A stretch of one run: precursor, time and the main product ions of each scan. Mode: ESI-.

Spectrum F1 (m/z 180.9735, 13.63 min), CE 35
44.9977/647
46.9878/33
49.0035/596
68.9953/34
90.9038/141
92.9194/670
92.9932/1000
136.9091/53
136.9829/426
180.9726/20

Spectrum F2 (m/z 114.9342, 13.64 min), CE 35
44.9979/10
68.9953/45
97.9308/1000
114.9334/560

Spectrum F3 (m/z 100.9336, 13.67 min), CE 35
41.0029/11
57.0341/25
60.0111/9
83.9303/689
92.9516/8
100.9330/1000

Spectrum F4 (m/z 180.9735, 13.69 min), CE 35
44.9977/719
46.9879/28
49.0035/675
68.9953/62
90.9038/143
92.9195/572
92.9933/1000
136.9091/47
136.9829/413
180.9726/29

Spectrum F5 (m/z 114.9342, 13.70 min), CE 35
68.9953/29
97.9308/1000
114.9334/565

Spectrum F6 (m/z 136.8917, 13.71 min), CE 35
44.9977/1000
92.9196/16
93.0341/20
99.9252/85
100.9255/13
101.9238/11
136.8911/134

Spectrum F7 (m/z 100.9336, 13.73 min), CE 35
41.0029/13
41.0412/6
41.9981/8
54.9154/7
57.0343/12
68.9976/7
69.0432/7
77.0635/6
83.9304/586
100.9330/1000

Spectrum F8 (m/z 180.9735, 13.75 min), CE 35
44.9977/714
46.9879/26
49.0035/584
68.9953/48
90.9038/117
92.9194/515
92.9932/1000
108.9902/38
136.9828/424
180.9726/28

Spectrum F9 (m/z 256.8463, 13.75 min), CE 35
99.9252/78
116.9279/1000
138.9643/16

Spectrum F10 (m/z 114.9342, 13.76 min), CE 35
68.9953/24
97.9308/1000
114.9334/572

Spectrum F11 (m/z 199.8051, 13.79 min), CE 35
96.9406/53
98.9562/79
99.9252/298
99.9561/55
109.9023/72
114.9510/163
115.9509/107
162.8384/1000
164.8354/842
199.8041/191

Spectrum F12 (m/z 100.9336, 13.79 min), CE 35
41.0029/14
41.0342/9
41.0360/9
49.9199/10
57.0341/48
83.9304/614
100.9331/1000

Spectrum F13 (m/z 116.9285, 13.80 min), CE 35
99.9253/1000
116.9279/602

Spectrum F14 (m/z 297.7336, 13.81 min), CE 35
91.9116/50
99.9252/25
132.8996/14
134.8939/1000
135.8943/10
135.9013/21
136.8911/337
163.8412/18
207.8311/12

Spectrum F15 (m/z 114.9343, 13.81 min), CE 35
71.0134/11
97.9308/1000
114.9334/578

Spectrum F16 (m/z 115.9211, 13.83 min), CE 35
83.9304/32
99.9252/1000
115.9201/547

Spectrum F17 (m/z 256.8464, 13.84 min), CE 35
99.9252/69
116.9279/1000
149.6137/14
149.6238/18
149.6338/12

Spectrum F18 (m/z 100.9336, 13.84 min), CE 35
41.0029/10
57.0341/27
73.0292/7
83.9304/636
100.9330/1000

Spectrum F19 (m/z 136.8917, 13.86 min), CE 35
44.9978/1000
93.0341/30
99.9253/69
136.8911/114

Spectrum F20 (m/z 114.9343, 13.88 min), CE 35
68.9953/23
97.9308/1000
114.9334/621

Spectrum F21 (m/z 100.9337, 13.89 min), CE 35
41.0029/11
44.0310/9
57.0341/39
59.0135/12
67.0570/8
69.0992/11
83.9304/708
100.9330/1000

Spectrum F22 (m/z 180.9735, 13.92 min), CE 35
44.9977/721
49.0035/594
68.9953/43
90.9038/83
92.9194/311
92.9932/1000
108.9901/33
136.9095/28
136.9829/446
180.9728/45

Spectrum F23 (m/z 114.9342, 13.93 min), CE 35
41.9981/15
44.9978/19
47.0021/16
68.9953/70
69.9987/10
71.0134/11
97.9308/1000
114.9334/509

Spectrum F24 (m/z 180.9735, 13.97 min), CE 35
44.9977/767
46.9879/39
49.0035/604
68.9953/48
90.9038/69
92.9195/319
92.9933/1000
96.9882/17
136.9091/23
136.9829/338

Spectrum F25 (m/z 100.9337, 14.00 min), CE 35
41.0028/30
44.9268/18
44.9978/28
57.0341/86
59.0135/24
83.9304/668
88.9055/17
99.1296/20
100.9330/1000

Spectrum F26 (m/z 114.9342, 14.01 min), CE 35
41.9981/12
44.9977/47
46.0011/10
47.0021/23
68.9953/77
83.9105/11
94.9358/12
97.9308/1000
114.9334/484

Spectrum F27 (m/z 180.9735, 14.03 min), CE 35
44.9977/746
49.0035/577
68.9953/33
90.9038/91
92.9194/379
92.9932/1000
112.9849/23
136.9090/34
136.9829/440
180.9727/33

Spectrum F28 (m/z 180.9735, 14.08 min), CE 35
44.9977/835
46.9879/37
49.0035/565
68.9953/39
90.9038/87
92.9194/369
92.9932/1000
112.9850/21
136.9091/31
136.9829/444

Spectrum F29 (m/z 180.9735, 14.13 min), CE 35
44.9977/774
49.0035/625
68.9953/41
90.9038/109
92.9194/366
92.9933/1000
108.9903/28
136.9091/20
136.9829/408
180.9729/28

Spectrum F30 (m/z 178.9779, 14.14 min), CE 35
44.9977/1000
47.0078/250
90.9243/24
90.9976/493
92.9954/17
94.9926/34
121.0519/17
134.9872/295
145.8659/17
178.9771/20

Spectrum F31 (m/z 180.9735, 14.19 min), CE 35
44.9977/829
49.0035/608
68.9953/41
90.9038/88
92.9194/332
92.9932/1000
96.9882/24
108.9900/24
136.9829/440
180.9729/28

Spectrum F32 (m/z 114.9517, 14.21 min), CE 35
41.9982/28
44.9977/59
45.9060/18
47.0020/38
68.9953/94
77.0206/21
97.9308/1000
102.0890/20
114.9510/319

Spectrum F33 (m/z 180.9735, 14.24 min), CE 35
44.9978/875
49.0035/599
68.9955/24
90.9038/100
92.9194/385
92.9933/1000
108.9903/18
136.9094/31
136.9830/374
180.9729/32

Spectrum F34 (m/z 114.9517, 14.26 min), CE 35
44.9978/66
47.0020/70
59.0135/20
64.0505/20
66.0801/19
68.9953/73
71.0135/21
97.9308/1000
114.9510/380

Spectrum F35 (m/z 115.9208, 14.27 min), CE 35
41.9981/48
44.0137/16
48.9277/16
74.0243/17
80.0832/14
83.9304/18
99.9252/1000
115.9201/441

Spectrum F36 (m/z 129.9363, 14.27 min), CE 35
40.0189/201
41.9981/218
44.9979/229
61.9879/1000
114.0572/149

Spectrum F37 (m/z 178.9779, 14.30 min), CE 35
44.9977/1000
47.0078/223
62.0490/20
84.9904/22
90.9242/34
90.9976/476
94.9927/28
122.9591/22
123.9564/18
134.9873/281

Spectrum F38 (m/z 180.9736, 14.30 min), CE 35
44.9977/976
46.9880/31
49.0035/641
68.9953/40
90.9038/99
92.9194/466
92.9932/1000
112.9851/32
136.9095/21
136.9829/384

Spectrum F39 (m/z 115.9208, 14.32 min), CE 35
41.9981/59
66.9151/21
82.0356/15
83.9304/46
99.9252/1000
115.9201/470

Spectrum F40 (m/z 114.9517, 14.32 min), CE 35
41.9981/51
44.9978/37
47.0020/93
67.0402/27
68.9953/134
71.0133/26
97.9308/1000
114.9510/471

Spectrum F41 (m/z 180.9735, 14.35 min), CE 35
44.9977/969
46.9879/32
49.0035/620
68.9954/35
90.9038/113
92.9194/397
92.9932/1000
112.9851/30
136.9093/30
136.9828/452

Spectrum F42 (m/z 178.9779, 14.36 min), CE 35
44.9977/1000
47.0078/261
70.9898/16
90.8705/19
90.9241/24
90.9976/420
94.9927/37
134.9873/274
173.0783/22

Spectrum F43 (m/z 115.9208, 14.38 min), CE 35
41.9981/67
74.0244/40
83.9304/33
99.9252/1000
115.9200/491

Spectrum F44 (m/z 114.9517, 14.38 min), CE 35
41.0029/26
41.9982/46
44.9978/47
47.0020/89
50.9650/29
68.9953/94
97.0853/23
97.9308/1000
114.9510/423

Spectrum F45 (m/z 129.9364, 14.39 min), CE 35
41.9981/273
44.9979/249
61.9879/1000
69.0421/137
88.0399/206

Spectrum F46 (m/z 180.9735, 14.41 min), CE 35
44.9977/1000
46.9879/28
49.0035/612
90.9039/102
92.9194/411
92.9932/964
112.9851/41
136.9090/36
136.9829/410
180.9730/21

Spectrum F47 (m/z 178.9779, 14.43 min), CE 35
44.9977/1000
47.0078/210
47.0092/33
76.9821/20
90.9242/24
90.9976/418
91.9239/13
94.9927/33
101.8725/15
134.9872/196

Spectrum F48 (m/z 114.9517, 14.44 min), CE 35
44.9977/97
47.0020/101
68.9953/134
68.9972/32
97.9307/1000
114.9510/806

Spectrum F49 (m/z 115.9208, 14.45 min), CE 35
41.9981/103
44.0138/33
57.0470/29
74.0244/48
74.9218/33
99.9252/1000
115.9200/692

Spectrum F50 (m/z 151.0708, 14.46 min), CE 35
44.9978/94
60.0276/36
86.0508/349
88.0665/1000
106.0769/709
119.1535/40
151.0705/78

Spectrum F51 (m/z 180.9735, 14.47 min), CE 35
44.9977/1000
46.9879/29
49.0035/568
68.9953/26
90.9037/89
92.9194/404
92.9932/951
112.9852/29
136.9092/33
136.9829/412

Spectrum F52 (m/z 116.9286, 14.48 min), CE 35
46.9442/16
73.0290/59
77.9105/18
100.9254/1000

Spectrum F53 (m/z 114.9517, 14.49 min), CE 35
41.9981/45
44.9977/145
47.0020/105
68.9953/112
96.9405/45
97.9307/1000
114.9510/568

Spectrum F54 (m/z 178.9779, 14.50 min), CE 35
44.9977/1000
47.0078/241
47.0092/31
60.9870/19
76.9819/20
90.9244/30
90.9975/543
94.9925/41
134.9872/242

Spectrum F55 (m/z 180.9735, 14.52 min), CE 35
44.9977/1000
46.9878/24
49.0035/579
68.9953/42
90.9038/101
92.9194/430
92.9932/981
112.9851/35
136.9093/36
136.9829/443

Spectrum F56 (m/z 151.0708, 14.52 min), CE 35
44.9978/71
59.9897/35
86.0508/284
88.0665/1000
106.0770/685
143.1790/36
151.0698/102

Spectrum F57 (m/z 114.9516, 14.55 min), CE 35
41.9982/58
44.9977/134
47.0020/114
68.9953/207
97.9308/1000
114.9510/725

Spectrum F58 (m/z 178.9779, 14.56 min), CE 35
44.9977/1000
47.0078/225
70.9086/13
90.9242/29
90.9976/404
94.9927/33
134.9872/251
173.9285/18

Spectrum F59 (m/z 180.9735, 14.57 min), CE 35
44.9977/1000
49.0035/570
68.9954/38
90.9038/108
92.9195/411
92.9933/889
112.9852/37
136.9092/36
136.9829/394
180.9729/31

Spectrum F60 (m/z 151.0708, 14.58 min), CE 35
44.9454/40
44.9978/81
49.9959/38
74.0096/41
86.0509/444
88.0665/1000
106.0770/654
107.0498/36
151.0700/101

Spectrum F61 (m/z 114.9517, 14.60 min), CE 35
41.0029/47
41.9981/102
44.9977/170
47.0020/145
68.9953/207
96.9407/50
97.9308/1000
114.9510/793

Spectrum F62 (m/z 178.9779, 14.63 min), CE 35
44.9977/1000
47.0078/218
65.0631/17
78.8892/17
84.9902/17
90.9242/23
90.9976/415
94.9925/34
134.9873/206
178.9772/22

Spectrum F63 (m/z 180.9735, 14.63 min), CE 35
44.9977/1000
46.9879/28
49.0035/509
68.9954/34
90.9038/104
92.9194/409
92.9932/868
112.9851/44
136.9094/31
136.9830/314

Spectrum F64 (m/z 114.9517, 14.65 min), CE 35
41.9981/83
44.9977/143
47.0020/165
68.9953/199
97.9308/975
114.9509/1000

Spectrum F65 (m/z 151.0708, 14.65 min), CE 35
44.9979/69
86.0509/376
88.0665/1000
106.0770/769
137.9739/40
151.0702/104

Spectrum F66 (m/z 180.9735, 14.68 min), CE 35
44.9977/1000
49.0035/538
68.9954/30
90.9038/82
92.9194/399
92.9932/774
112.9849/40
136.9829/315
146.8235/18
180.9731/28

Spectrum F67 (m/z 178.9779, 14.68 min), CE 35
44.9977/1000
47.0078/226
90.9243/23
90.9976/422
94.9924/26
110.1247/20
122.9588/22
134.9873/289
144.0198/18
165.1772/18

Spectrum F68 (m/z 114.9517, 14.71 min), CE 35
41.9981/67
44.9444/55
44.9977/158
47.0020/128
66.0756/51
68.9953/188
69.8974/52
97.9308/1000
98.9896/55
114.9509/966

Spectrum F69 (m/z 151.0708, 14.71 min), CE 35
44.9978/114
86.0509/352
88.0665/1000
106.0770/707
151.0701/81

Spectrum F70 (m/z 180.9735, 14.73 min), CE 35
44.9977/1000
46.9879/24
49.0035/523
68.9954/35
90.9038/93
92.9194/382
92.9932/786
112.9851/39
136.9091/38
136.9829/306

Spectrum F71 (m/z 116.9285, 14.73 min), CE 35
41.9462/27
58.0479/31
59.0133/29
64.9602/27
64.9994/31
73.0292/79
79.0885/30
100.9254/1000

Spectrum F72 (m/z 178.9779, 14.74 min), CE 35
44.9977/1000
47.0078/227
59.0134/19
76.9819/21
90.9243/32
90.9976/422
92.9951/21
94.9926/32
122.9588/16
134.9872/247

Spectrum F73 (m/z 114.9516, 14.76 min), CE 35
41.9648/43
41.9981/88
44.9978/172
47.0020/132
68.9953/162
71.0136/55
97.9307/750
114.9510/1000

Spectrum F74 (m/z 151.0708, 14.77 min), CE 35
44.9978/129
52.9973/32
55.0292/30
63.0027/47
86.0509/331
88.0665/1000
102.0379/37
106.0770/653
151.0701/92

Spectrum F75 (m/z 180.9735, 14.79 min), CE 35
44.9977/1000
46.9879/19
49.0035/468
68.9955/23
90.9038/88
92.9194/429
92.9932/817
112.9851/39
136.9095/26
136.9829/337

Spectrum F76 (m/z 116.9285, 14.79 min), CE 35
43.0643/28
64.9118/33
71.0498/38
73.0292/64
83.0606/32
100.9253/1000

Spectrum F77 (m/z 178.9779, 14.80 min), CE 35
44.9977/1000
47.0078/236
84.9900/24
88.9085/18
90.9976/382
94.9925/34
125.8802/17
131.9509/17
134.9873/215

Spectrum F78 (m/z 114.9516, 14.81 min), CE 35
44.9977/181
47.0020/155
53.0133/52
68.9953/234
75.9365/45
76.9490/48
97.9307/729
114.9510/1000

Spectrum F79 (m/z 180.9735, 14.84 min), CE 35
44.9977/1000
49.0035/512
68.9954/31
90.9038/104
92.9194/421
92.9932/717
112.9851/31
136.9092/21
136.9828/279
180.9727/20

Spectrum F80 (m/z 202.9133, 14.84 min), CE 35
44.9978/447
54.9986/277
70.9933/290
75.0047/1000
97.9142/226
165.1612/238

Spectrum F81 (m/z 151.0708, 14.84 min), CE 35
44.9977/101
49.9190/31
86.0508/329
88.0665/1000
106.0769/649
120.1316/36
151.0700/112

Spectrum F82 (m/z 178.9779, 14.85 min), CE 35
44.9977/1000
47.0078/234
59.0136/17
60.9872/21
90.0021/15
90.9242/41
90.9976/448
94.9924/28
95.9815/16
134.9873/272

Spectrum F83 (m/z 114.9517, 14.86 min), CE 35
41.9981/85
44.9977/202
47.0020/168
49.0636/51
68.9953/264
79.8802/55
97.9308/776
114.9510/1000

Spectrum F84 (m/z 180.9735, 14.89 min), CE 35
44.9977/1000
46.9879/24
49.0035/479
68.9954/36
90.9038/75
92.9194/372
92.9932/742
112.9851/38
136.9095/19
136.9829/349

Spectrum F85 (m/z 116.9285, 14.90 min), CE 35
71.0498/10
73.0290/44
99.9252/1000
116.9279/556

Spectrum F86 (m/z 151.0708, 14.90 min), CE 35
44.9978/103
55.0715/33
63.9617/33
86.0508/372
88.0665/1000
106.0770/729
151.0700/113

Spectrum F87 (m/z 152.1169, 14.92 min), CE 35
64.9943/756
113.1120/650
115.9429/664
126.0093/599
152.1161/1000

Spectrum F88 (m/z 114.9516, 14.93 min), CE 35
66.4503/441
85.3321/457
110.1543/419
114.9509/1000

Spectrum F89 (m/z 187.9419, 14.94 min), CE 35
40.2690/332
42.6639/295
50.7283/366
51.7338/349
59.2430/295
70.4186/310
79.7535/329
103.2694/302
138.5248/375
178.2985/1000

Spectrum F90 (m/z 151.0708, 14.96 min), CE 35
45.0336/132
49.0795/118
60.9927/133
86.0508/401
88.0665/1000
106.0770/535

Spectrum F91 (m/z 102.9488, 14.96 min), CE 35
44.9978/656
55.9215/276
57.0341/1000
57.0356/410
59.0134/694

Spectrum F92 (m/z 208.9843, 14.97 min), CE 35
44.9978/348
68.9722/234
92.9952/1000
93.9436/202
109.0074/204
116.0870/204
142.9919/651
151.1919/224

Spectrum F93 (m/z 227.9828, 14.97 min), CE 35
83.9303/1000
90.0623/283
145.9472/255
149.1889/256
155.1685/289
185.8493/318

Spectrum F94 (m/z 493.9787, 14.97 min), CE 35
63.0340/458
95.0568/460
124.9614/464
137.0370/456
139.8781/438
218.1412/436
260.9939/481
270.1983/463
292.9814/1000
307.2470/452

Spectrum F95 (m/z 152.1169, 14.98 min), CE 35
40.0747/990
40.9577/851
42.1547/931
43.8262/917
46.0186/854
49.5832/923
52.1317/940
103.7420/1000
112.7198/904
145.4441/931

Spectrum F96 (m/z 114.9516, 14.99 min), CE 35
48.5602/832
50.2177/754
51.0460/737
51.5762/736
102.6123/827
114.9510/1000

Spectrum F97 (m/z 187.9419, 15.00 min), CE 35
42.5892/419
44.9978/427
52.7792/428
57.2372/425
76.2175/435
79.5135/426
99.1680/538
101.7002/435
178.2914/785
178.2997/1000

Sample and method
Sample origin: Homo sapiens
Acquired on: Thermo Orbitrap Fusion Lumos Tribrid
Treatment: CD19 CAR T cell therapy
Time: day 28 after CAR T infusion
Material: bone marrow serum
Clinical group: leukemia, long-term responder to CD19 CAR T therapy
Method: reversed-phase negative
Sample: outcome: Long-term responders
Dataset: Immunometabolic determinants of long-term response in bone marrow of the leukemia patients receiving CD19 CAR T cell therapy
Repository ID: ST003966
